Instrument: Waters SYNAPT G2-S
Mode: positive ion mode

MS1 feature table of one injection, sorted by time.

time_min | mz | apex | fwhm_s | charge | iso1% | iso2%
5.75 | 221.154 | 1.6e3 | 7 | - | - | -
5.83 | 1108.138 | 6.6e3 | 6 | - | - | -
5.83 | 1104.666 | 5.4e3 | 6 | - | - | -
5.85 | 1103.547 | 7.3e3 | 8 | - | - | -
5.85 | 1172.645 | 5.9e3 | 6 | - | - | -
5.85 | 1103.371 | 5.5e3 | 7 | - | - | -
5.85 | 1042.464 | 5.4e3 | 9 | - | - | -
5.85 | 1097.015 | 5.3e3 | 6 | - | - | -
5.85 | 1042.515 | 4.8e3 | 9 | - | - | -
5.85 | 1177.145 | 4.8e3 | 10 | - | - | -
5.85 | 1177.522 | 4.8e3 | 7 | - | - | -
5.87 | 1036.073 | 7.4e3 | 4 | 3 | 298 | -
5.87 | 1172.580 | 7.3e3 | 8 | - | - | -
5.87 | 984.434 | 7.1e3 | 8 | - | - | -
5.87 | 1108.258 | 6.9e3 | 8 | - | - | -
5.87 | 1036.009 | 6.6e3 | 6 | 3 | 168 | -
5.87 | 1176.334 | 6.6e3 | 8 | 1 | 69 | -
5.87 | 1176.209 | 6.3e3 | 9 | - | - | -
5.87 | 1106.372 | 6.3e3 | 7 | - | - | -
5.87 | 1045.908 | 6.3e3 | 9 | - | - | -
5.87 | 1167.520 | 5.8e3 | 11 | - | - | -
5.87 | 1038.234 | 5.6e3 | 8 | - | - | -
5.87 | 935.315 | 5.4e3 | 6 | - | - | -
5.87 | 1042.350 | 5.1e3 | 4 | - | - | -
5.87 | 1046.517 | 5.0e3 | 10 | - | - | -
5.87 | 1046.352 | 4.9e3 | 8 | - | - | -
5.87 | 1047.745 | 4.7e3 | 6 | - | - | -
5.88 | 892.110 | 8.0e3 | 6 | - | - | -
5.88 | 1099.488 | 7.9e3 | 8 | - | - | -
5.88 | 935.362 | 7.6e3 | 6 | - | - | -
5.88 | 1107.314 | 7.1e3 | 10 | - | - | -
5.88 | 984.278 | 7.0e3 | 8 | - | - | -
5.88 | 1045.964 | 6.7e3 | 7 | - | - | -
5.88 | 1167.460 | 6.7e3 | 9 | 2 | 89 | -
5.88 | 1108.081 | 6.4e3 | 10 | 1 | 102 | -
5.88 | 1103.900 | 6.0e3 | 9 | - | - | -
5.88 | 1108.023 | 4.4e3 | 10 | - | - | -
5.90 | 984.228 | 7.1e3 | 7 | - | - | -
5.90 | 1041.128 | 7.1e3 | 7 | - | - | -
5.90 | 1099.420 | 6.9e3 | 7 | - | - | -
